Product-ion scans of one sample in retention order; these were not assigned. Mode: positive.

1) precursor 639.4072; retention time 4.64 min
133.0820 (100), 177.1100 (91), 221.1372 (57), 636.9015 (55), 89.0539 (53), 199.1232 (49), 291.2317 (47), 243.1507 (42), 637.4044 (41), 636.3735 (32), 155.0961 (31), 265.1649 (30), 247.2050 (27), 165.0879 (23), 606.3807 (19), 637.9054 (16), 121.0595 (16), 87.0380 (15), 124.0765 (14), 209.1153 (14), 127.1435 (13), 85.0953 (13), 606.8801 (12), 292.2357 (12), 175.0940 (11), 335.2577 (11), 628.3927 (11), 131.0657 (11)

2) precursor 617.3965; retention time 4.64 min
133.0821 (100), 177.1101 (73), 89.0543 (55), 221.1367 (49), 291.2317 (41), 614.3594 (34), 199.1240 (30), 155.0963 (29), 614.8732 (28), 247.2070 (26), 615.3914 (24), 243.1513 (21), 165.0885 (21), 121.0597 (20), 265.1647 (18), 85.0953 (15), 124.0760 (14), 87.0378 (13), 146.0910 (12), 175.0940 (12), 287.1780 (12), 209.1156 (10), 188.1014 (10), 166.0890 (10), 292.2357 (9), 615.8906 (8), 131.0657 (8), 144.0729 (8)

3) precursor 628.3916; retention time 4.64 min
133.0822 (100), 89.0538 (67), 177.1096 (50), 291.2315 (49), 166.0870 (49), 210.1156 (40), 232.1278 (39), 188.1012 (37), 254.1423 (34), 628.3890 (33), 247.2047 (33), 144.0731 (32), 451.2309 (31), 311.2036 (25), 407.2048 (25), 495.2584 (24), 85.0951 (23), 221.1347 (23), 333.2148 (23), 355.2300 (21), 276.1544 (19), 625.3610 (18), 289.1909 (18), 452.2328 (17), 127.1441 (16), 121.0600 (15), 625.8591 (15), 565.3179 (15)

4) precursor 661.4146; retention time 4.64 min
177.1095 (100), 133.0815 (100), 658.9148 (82), 659.4166 (56), 89.0542 (55), 291.2313 (50), 199.1235 (44), 221.1364 (43), 658.3876 (41), 247.2043 (35), 165.0879 (29), 155.0966 (28), 628.3931 (28), 243.1499 (27), 121.0600 (23), 265.1640 (20), 232.1292 (19), 659.9135 (19), 87.0384 (19), 124.0762 (17), 628.8945 (17), 175.0929 (16), 166.0879 (16), 650.4043 (16), 144.0735 (16), 131.0658 (16), 629.3976 (13), 147.0772 (13)

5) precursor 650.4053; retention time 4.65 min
133.0826 (100), 177.1097 (54), 291.2309 (51), 89.0537 (49), 166.0882 (42), 650.4033 (40), 221.1366 (35), 188.1018 (34), 254.1417 (33), 247.2046 (32), 144.0741 (30), 210.1145 (28), 451.2289 (28), 232.1282 (27), 407.2025 (23), 647.3710 (23), 311.2036 (22), 495.2585 (19), 276.1551 (17), 333.2161 (17), 587.8356 (17), 647.8699 (16), 165.0909 (16), 355.2269 (16), 127.1443 (16), 87.0387 (16), 289.1882 (14), 333.7198 (14)

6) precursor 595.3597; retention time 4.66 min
595.3560 (100), 133.0820 (9), 177.1100 (8), 89.0537 (7), 592.8746 (7), 221.1371 (5), 593.3743 (5), 592.3475 (4), 199.1229 (4), 155.0954 (4), 291.2328 (4), 243.1508 (3), 165.0892 (3), 265.1628 (3), 584.3665 (3), 247.2044 (2), 121.0604 (2), 85.0947 (2), 562.3544 (2), 584.8671 (2), 166.0874 (2), 87.0380 (2), 127.1449 (2), 124.0775 (2), 144.0735 (1), 209.1149 (1), 254.1409 (1), 102.0633 (1)

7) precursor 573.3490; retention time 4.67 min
573.3436 (100), 133.0820 (10), 177.1099 (9), 89.0538 (6), 291.2326 (5), 570.8597 (5), 199.1226 (5), 221.1369 (5), 571.3672 (4), 121.0596 (4), 570.3343 (3), 155.0967 (3), 247.2036 (3), 243.1510 (3), 165.0879 (3), 166.0870 (2), 124.0760 (2), 562.8535 (2), 562.3539 (2), 85.0952 (2), 87.0370 (1), 265.1650 (1), 188.1021 (1), 144.0742 (1), 146.0891 (1), 127.1442 (1), 571.0035 (1), 131.0667 (1)

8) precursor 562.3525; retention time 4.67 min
133.0819 (100), 89.0539 (89), 188.1018 (62), 177.1106 (60), 291.2319 (55), 166.0872 (50), 210.1168 (50), 247.2033 (44), 232.1289 (43), 451.2317 (43), 85.0952 (39), 144.0737 (34), 562.3563 (33), 499.2853 (32), 407.2022 (31), 559.3192 (30), 221.1366 (28), 276.1539 (27), 254.1422 (26), 165.0873 (25), 333.2125 (24), 209.1169 (24), 121.0597 (23), 311.2040 (23), 127.1436 (23), 495.2585 (20), 559.8188 (19), 289.1886 (19)

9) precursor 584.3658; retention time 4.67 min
133.0815 (100), 177.1095 (48), 89.0534 (45), 581.3287 (42), 210.1167 (36), 291.2295 (36), 188.1004 (35), 451.2285 (32), 166.0874 (30), 254.1423 (24), 584.3672 (23), 311.2000 (22), 333.2162 (21), 144.0735 (21), 232.1278 (21), 247.2043 (20), 495.2562 (19), 521.2938 (19), 407.2047 (19), 221.1383 (16), 276.1555 (16), 165.0863 (16), 289.1871 (14), 581.8372 (13), 121.0610 (13), 335.2587 (13), 85.0947 (12), 87.0381 (11)

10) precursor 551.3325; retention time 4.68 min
551.3305 (100), 133.0814 (11), 177.1092 (8), 89.0537 (6), 549.3492 (4), 548.3210 (4), 221.1362 (4), 548.8368 (4), 199.1226 (4), 291.2309 (3), 155.0961 (3), 165.0892 (3), 121.0603 (3), 243.1513 (2), 247.2029 (2), 85.0948 (2), 265.1638 (2), 540.8420 (2), 540.3386 (2), 87.0380 (1), 188.1008 (1), 127.1447 (1), 166.0866 (1), 477.7707 (1), 102.0620 (1), 124.0763 (1), 477.2686 (1), 209.1151 (1)

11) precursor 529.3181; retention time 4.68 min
529.3163 (100), 133.0814 (10), 177.1096 (7), 526.3053 (6), 89.0538 (6), 527.3171 (4), 291.2317 (3), 155.0952 (3), 526.8113 (3), 165.0901 (3), 199.1234 (3), 121.0589 (3), 247.2042 (3), 221.1358 (3), 85.0952 (2), 526.6397 (2), 243.1503 (2), 127.1427 (2), 124.0761 (2), 102.0620 (2), 209.1124 (1), 526.9759 (1), 407.2033 (1), 87.0384 (1), 248.2067 (1), 518.8279 (1), 168.1021 (1), 188.1009 (1)

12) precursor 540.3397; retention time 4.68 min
89.0545 (100), 133.0824 (85), 177.1095 (76), 291.2323 (70), 85.0946 (62), 188.1008 (51), 210.1156 (48), 247.2051 (48), 540.3400 (45), 451.2303 (44), 166.0867 (41), 121.0611 (40), 232.1266 (38), 495.2588 (33), 165.0869 (28), 407.2014 (27), 254.1418 (27), 477.2719 (26), 127.1415 (25), 289.1855 (25), 163.0721 (24), 144.0726 (22), 199.1265 (22), 537.3059 (21), 537.8058 (21), 155.0943 (20), 292.2337 (20), 311.1987 (19)

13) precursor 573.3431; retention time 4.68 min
573.3434 (100), 133.0824 (8), 177.1092 (6), 570.8587 (5), 89.0539 (5), 221.1367 (5), 571.3593 (4), 570.6693 (4), 570.3347 (4), 571.0030 (3), 291.2317 (3), 165.0885 (3), 155.0960 (2), 199.1241 (2), 562.3530 (2), 121.0592 (2), 166.0895 (2), 210.1158 (2), 85.0950 (2), 188.1027 (2), 209.1151 (2), 243.1495 (2), 87.0375 (1), 247.2045 (1), 131.0649 (1), 499.7808 (1), 562.8539 (1), 127.1431 (1)

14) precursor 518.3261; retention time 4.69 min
133.0827 (100), 89.0539 (91), 188.0994 (56), 247.2025 (56), 85.0949 (56), 166.0865 (55), 177.1092 (55), 232.1301 (54), 518.3273 (45), 291.2297 (45), 495.2563 (44), 121.0595 (42), 144.0709 (41), 515.7933 (36), 451.2260 (36), 165.0884 (36), 209.1161 (35), 407.2001 (34), 515.2981 (32), 127.1432 (31), 221.1318 (30), 455.2538 (27), 452.2327 (27), 311.2084 (23), 276.1535 (23), 87.0373 (22), 124.0763 (22), 102.0627 (22)

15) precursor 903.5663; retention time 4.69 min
903.5646 (100), 899.6107 (4), 900.6140 (1), 901.5483 (1)

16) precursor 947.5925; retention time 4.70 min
947.5901 (100), 943.6367 (3), 944.6346 (1), 945.5775 (1), 861.4701 (1), 133.0814 (1), 291.2311 (1), 926.6146 (1)

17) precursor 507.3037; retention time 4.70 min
507.3033 (100), 133.0806 (7), 89.0537 (5), 505.3082 (5), 504.2969 (4), 177.1084 (4), 155.0950 (3), 121.0605 (3), 504.7951 (3), 165.0891 (3), 149.0574 (2), 166.0898 (2), 496.8107 (2), 291.2318 (2), 209.1183 (2), 232.1282 (1), 504.3607 (1), 188.1028 (1), 221.1384 (1), 496.3163 (1), 85.0956 (1), 87.0370 (1), 80.0478 (1), 124.0737 (1), 199.1251 (1), 504.8380 (1), 135.0780 (1), 164.0992 (1)

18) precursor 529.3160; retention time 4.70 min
529.3167 (100), 133.0825 (8), 527.3109 (6), 526.6453 (6), 89.0539 (5), 526.9748 (5), 177.1097 (5), 526.8143 (4), 221.1362 (4), 121.0604 (3), 155.0963 (3), 526.3088 (2), 199.1204 (2), 165.0872 (2), 291.2303 (2), 85.0959 (2), 247.2033 (2), 124.0762 (2), 87.0381 (2), 166.0866 (2), 102.0628 (2), 527.6400 (1), 407.2075 (1), 451.3594 (1), 144.0753 (1), 518.3252 (1), 209.1155 (1), 127.1448 (1)

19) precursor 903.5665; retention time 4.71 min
903.5643 (100), 899.6147 (2), 900.6181 (2), 901.5346 (1), 901.6207 (1), 882.5895 (1)

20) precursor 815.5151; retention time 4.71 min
815.5125 (100), 811.5563 (2), 812.5606 (1), 813.5228 (1)

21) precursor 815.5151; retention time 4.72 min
815.5126 (100), 811.5644 (2), 813.4976 (1), 133.0836 (1), 812.5361 (1), 729.4072 (1), 177.1113 (1), 812.0034 (1)

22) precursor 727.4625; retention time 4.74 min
727.4606 (100), 725.4521 (1), 133.0823 (1), 641.3492 (1), 724.4894 (1), 177.1113 (1), 725.4965 (1), 649.4488 (1)

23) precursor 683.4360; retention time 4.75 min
683.4339 (100), 89.0543 (2), 681.4106 (2), 177.1071 (1), 365.1366 (1), 133.0838 (1), 680.4677 (1), 597.3286 (1), 605.4250 (1), 503.3079 (1), 337.1013 (1), 680.4179 (1), 232.1283 (1), 305.2547 (1)

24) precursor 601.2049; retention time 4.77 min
601.2034 (100), 381.0967 (5), 233.0779 (3), 479.1649 (3), 133.0815 (3), 598.3877 (3), 597.3850 (2), 89.0535 (2), 177.1084 (2), 382.0975 (2), 480.1714 (2), 121.0605 (1), 305.2442 (1), 598.4427 (1), 599.3544 (1), 155.0952 (1), 599.3887 (1), 144.0725 (1), 254.1376 (1), 585.4042 (1), 591.3724 (1), 591.8683 (1), 559.5865 (1), 166.0840 (1), 339.2238 (1), 309.1890 (1), 165.0865 (1), 261.2294 (1)

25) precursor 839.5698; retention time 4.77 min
839.5693 (100), 837.5559 (13), 835.6254 (2), 133.0801 (2), 836.6353 (1), 177.1081 (1), 221.1375 (1), 836.4962 (1), 837.4584 (1), 291.2329 (1), 837.9975 (1), 309.1857 (1), 818.5728 (1)

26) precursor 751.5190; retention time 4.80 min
751.5185 (100), 749.5021 (11), 177.1112 (1), 748.5673 (1), 747.5798 (1), 749.9407 (1), 133.0825 (1), 748.4335 (1)

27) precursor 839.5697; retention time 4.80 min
839.5701 (100), 837.5567 (4), 835.6226 (3), 836.6202 (1), 133.0851 (1)

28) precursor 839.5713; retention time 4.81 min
839.5699 (100), 835.6229 (2), 836.6181 (2), 837.5563 (2), 133.0835 (1), 837.6146 (1)

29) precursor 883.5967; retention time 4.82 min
883.5967 (100), 879.6375 (3), 880.6569 (2), 881.5798 (1), 133.0804 (1), 862.6095 (1), 177.1084 (1), 881.6508 (1)

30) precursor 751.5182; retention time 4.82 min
751.5176 (100), 749.5006 (3), 748.5707 (1)

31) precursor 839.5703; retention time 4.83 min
839.5705 (100), 837.5544 (2), 835.6147 (2), 836.6210 (1)

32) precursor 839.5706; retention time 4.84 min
839.5699 (100), 837.5543 (4), 835.6160 (2), 836.6187 (1)

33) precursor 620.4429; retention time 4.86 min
620.4427 (100), 617.4224 (5), 618.4294 (2), 540.0071 (2)

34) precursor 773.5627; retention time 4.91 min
773.5616 (100), 133.0817 (60), 177.1097 (48), 89.0536 (27), 221.1357 (16), 271.2629 (15), 315.2880 (14), 183.2083 (14), 591.3577 (11), 265.1633 (9), 309.1911 (6), 227.2353 (5), 117.0858 (5), 175.0945 (5), 99.1113 (5), 353.2183 (4), 283.1729 (4), 127.1438 (4), 85.0948 (4), 272.2651 (4), 397.2451 (4), 113.1274 (4), 161.1142 (4), 441.2704 (4), 316.2923 (4), 178.1122 (3), 592.3580 (3), 134.0865 (3)

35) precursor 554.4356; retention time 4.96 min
133.0824 (100), 89.0537 (61), 177.1100 (61), 371.2280 (51), 554.4345 (37), 221.1360 (20), 271.2625 (20), 183.2083 (19), 85.0953 (16), 113.1282 (14), 315.2884 (14), 99.1115 (10), 227.2359 (9), 372.2316 (9), 327.2023 (8), 117.0861 (8), 283.1751 (7), 127.1443 (7), 265.1651 (7), 272.2667 (6), 134.0845 (6), 316.2936 (5), 178.1128 (5), 509.4041 (5), 111.1129 (4), 239.1454 (4), 141.1589 (4), 107.0659 (4)

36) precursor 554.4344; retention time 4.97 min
133.0819 (100), 177.1094 (62), 89.0538 (56), 371.2279 (41), 554.4358 (34), 183.2085 (25), 221.1370 (18), 315.2891 (16), 271.2614 (16), 85.0951 (13), 99.1116 (9), 372.2315 (9), 117.0874 (9), 127.1445 (8), 227.2355 (8), 113.1276 (8), 327.2016 (8), 134.0844 (7), 283.1754 (6), 178.1136 (6), 265.1643 (6), 239.1487 (4), 465.3780 (4), 316.2945 (4), 272.2665 (4), 141.1591 (4), 509.4023 (3), 90.0581 (3)

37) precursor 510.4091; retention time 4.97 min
133.0819 (100), 89.0539 (64), 327.2007 (57), 177.1102 (53), 510.4091 (29), 183.2090 (18), 85.0952 (15), 315.2903 (15), 271.2632 (15), 221.1368 (12), 283.1751 (10), 99.1106 (9), 113.1281 (9), 239.1471 (8), 227.2352 (8), 127.1453 (7), 328.2032 (6), 134.0853 (6), 178.1126 (6), 272.2642 (5), 465.3816 (5), 141.1602 (4), 265.1635 (4), 117.0872 (4), 111.1130 (4), 90.0567 (3), 309.1910 (3), 421.3559 (3)

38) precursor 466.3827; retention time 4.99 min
133.0819 (100), 283.1749 (83), 89.0538 (76), 177.1100 (51), 466.3829 (33), 85.0952 (18), 284.1777 (16), 183.2089 (16), 99.1118 (13), 113.1275 (13), 271.2636 (10), 315.2881 (10), 134.0858 (9), 127.1434 (9), 195.1212 (9), 239.1473 (8), 221.1375 (8), 178.1119 (7), 141.1603 (6), 227.2363 (6), 272.2659 (5), 377.3260 (4), 117.0847 (4), 421.3521 (4), 90.0565 (3), 111.1132 (3), 265.1627 (3), 184.2110 (3)

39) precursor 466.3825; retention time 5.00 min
133.0817 (100), 89.0537 (83), 283.1747 (83), 177.1097 (45), 466.3817 (27), 183.2081 (21), 85.0949 (20), 284.1778 (17), 113.1278 (13), 271.2629 (10), 99.1113 (10), 315.2892 (9), 221.1371 (9), 239.1460 (9), 195.1213 (8), 127.1442 (8), 227.2358 (8), 134.0860 (7), 178.1129 (7), 184.2117 (6), 141.1607 (5), 90.0565 (4), 377.3248 (4), 272.2689 (4), 97.0949 (4), 125.1290 (3), 151.0911 (3), 117.0865 (3)

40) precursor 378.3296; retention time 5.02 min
195.1207 (100), 133.0821 (49), 89.0535 (47), 378.3291 (16), 85.0953 (16), 177.1098 (13), 196.1239 (8), 127.1433 (7), 183.2092 (7), 151.0927 (7), 107.0650 (7), 99.1117 (7), 113.1275 (5), 271.2625 (5), 134.0849 (4), 141.1588 (3), 90.0607 (2), 178.1124 (1), 184.2137 (1), 83.0797 (1), 97.0962 (1), 315.2941 (1), 111.1091 (1), 227.2329 (1), 125.1294 (1)

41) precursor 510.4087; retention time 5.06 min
133.0820 (100), 89.0539 (92), 327.2013 (52), 177.1098 (49), 183.2086 (22), 510.4094 (17), 85.0949 (13), 221.1371 (12), 328.2039 (11), 271.2625 (10), 99.1113 (9), 134.0858 (9), 113.1280 (9), 315.2878 (8), 239.1486 (8), 127.1434 (7), 117.0864 (7), 283.1730 (7), 227.2343 (6), 178.1139 (5), 90.0576 (5), 184.2115 (5), 465.3811 (3), 141.1591 (3), 107.0665 (3), 111.1108 (3), 265.1615 (3), 87.0378 (3)

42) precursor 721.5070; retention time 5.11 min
721.5069 (100), 719.4683 (1)

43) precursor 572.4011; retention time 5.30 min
186.1219 (100), 117.0864 (79), 175.1293 (41), 215.1423 (35), 569.4039 (33), 233.1726 (31), 244.1654 (22), 157.0987 (22), 81.0272 (21), 389.2496 (19), 273.1837 (18), 447.2881 (18), 371.2373 (12), 570.4089 (12), 505.3306 (12), 563.3680 (11), 118.0925 (9), 176.1383 (9), 157.1182 (9), 545.3734 (8), 158.1227 (7), 206.1456 (7), 99.0397 (7), 553.4301 (7), 554.4366 (7), 115.0698 (6), 302.2088 (6), 487.3232 (6)

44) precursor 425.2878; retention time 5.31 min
425.2878 (100), 180.9866 (3), 423.3589 (1), 203.1766 (1), 162.9785 (1), 157.0995 (1), 381.3140 (1), 127.1072 (1), 229.1900 (1), 281.2452 (1), 231.2056 (1), 149.1314 (1), 405.3163 (1), 311.1272 (1), 133.0946 (1), 198.9964 (1), 393.3487 (1), 405.3495 (1), 109.0952 (1), 407.2968 (1), 377.2965 (1), 255.2054 (1), 259.1354 (1)

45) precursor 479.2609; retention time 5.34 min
479.2634 (100), 443.3501 (37), 477.3484 (22), 476.3412 (13), 207.0984 (11), 461.3644 (10), 441.3730 (10), 89.0534 (10), 462.3750 (10), 459.3946 (9), 442.3731 (9), 153.1215 (8), 425.3416 (8), 431.3512 (8), 423.2063 (8), 149.1295 (7), 155.1064 (7), 401.3350 (7), 127.1049 (7), 198.1447 (6), 183.0987 (6), 345.2620 (6), 233.1892 (6), 221.1334 (6), 247.2351 (6), 284.2566 (6), 476.2915 (6), 187.1372 (6)

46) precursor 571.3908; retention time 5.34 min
569.4022 (100), 117.0898 (22), 185.1150 (21), 115.0719 (21), 186.1230 (15), 157.1024 (14), 568.3251 (12), 568.3809 (12), 393.3482 (12), 175.1271 (9), 387.2353 (9), 173.1142 (7), 214.1361 (7), 353.2504 (7), 81.0245 (7), 133.0843 (6), 311.1811 (6), 177.1111 (6), 243.1557 (6), 505.3419 (5), 197.1233 (5), 383.1977 (5), 244.1632 (5), 156.0923 (5), 551.4380 (4), 291.2169 (4), 235.1585 (4), 293.2144 (4)

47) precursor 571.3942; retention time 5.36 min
569.3994 (100), 115.0701 (30), 185.1124 (30), 214.1356 (22), 568.3787 (16), 568.4269 (14), 243.1560 (13), 117.0853 (11), 272.1764 (9), 175.1315 (9), 189.0452 (9), 186.1229 (9), 99.0727 (8), 337.0999 (8), 156.0884 (8), 81.0218 (7), 173.1156 (7), 387.2415 (7), 551.3899 (7), 369.2277 (7), 206.1332 (6), 157.1227 (6), 445.2752 (5), 371.2265 (5), 245.1135 (5), 246.0999 (5), 127.1435 (4), 289.2003 (4)

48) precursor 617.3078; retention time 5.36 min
617.3077 (100), 615.4337 (27), 614.4294 (22), 540.0036 (14), 315.0938 (8), 269.1299 (6), 561.2378 (6), 614.4720 (6), 455.9917 (4), 613.4204 (4), 477.9945 (4), 558.0088 (4), 333.1064 (3), 597.4512 (3), 259.0303 (3), 373.9632 (2), 615.3470 (2), 515.2373 (2), 475.9941 (2), 179.0659 (2), 316.0983 (2), 487.1690 (2), 317.1795 (2), 493.9979 (2), 243.9400 (2), 601.4395 (2), 290.9316 (2), 443.3208 (2)

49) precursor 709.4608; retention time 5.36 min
709.4639 (100), 707.4904 (60), 489.3360 (10), 365.1355 (10), 706.5140 (6), 707.2704 (5), 415.2423 (5), 366.1347 (5), 706.4236 (5), 706.4690 (4), 705.9353 (4), 133.0868 (4), 552.2845 (3), 705.4091 (3), 427.2985 (3), 490.3452 (3), 399.7871 (3), 539.4410 (3), 613.3227 (3), 705.4520 (3), 569.2966 (3), 707.3514 (3), 707.9536 (3), 409.2529 (3), 707.6668 (3), 381.2983 (3), 215.1384 (2), 694.6958 (2)

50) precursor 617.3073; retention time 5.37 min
617.3062 (100), 615.4408 (27), 614.4374 (19), 613.4274 (14), 540.0050 (9), 315.0941 (8), 615.3817 (8), 389.1671 (5), 615.3453 (4), 259.0356 (4), 561.2419 (4), 269.1316 (4), 478.0011 (4), 614.8971 (4), 413.9770 (3), 487.1751 (3), 597.4672 (3), 613.9144 (3), 543.2378 (3), 597.4298 (3), 134.0838 (3), 225.1404 (3), 614.5042 (3), 319.1839 (3), 481.2683 (3), 351.1390 (2), 179.0644 (2), 265.1371 (2)

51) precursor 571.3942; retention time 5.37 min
569.4015 (100), 571.4010 (21), 185.1154 (16), 568.3871 (14), 156.0938 (10), 115.0691 (7), 81.0246 (7), 243.1494 (7), 387.2326 (5), 231.1589 (5), 290.2069 (5), 233.1684 (5), 214.1331 (5), 446.2872 (5), 261.1250 (4), 569.5353 (4), 87.0397 (4), 554.3878 (4), 117.0825 (4), 551.3931 (4), 533.3732 (4), 133.0779 (3), 171.0753 (3), 567.8851 (3), 206.1257 (3), 233.0982 (3), 555.3938 (3), 209.1184 (3)

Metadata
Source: Homo sapiens
MS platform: maXis
Clinical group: healthy
Material: skin
Title: DrugMetabolism
Keywords: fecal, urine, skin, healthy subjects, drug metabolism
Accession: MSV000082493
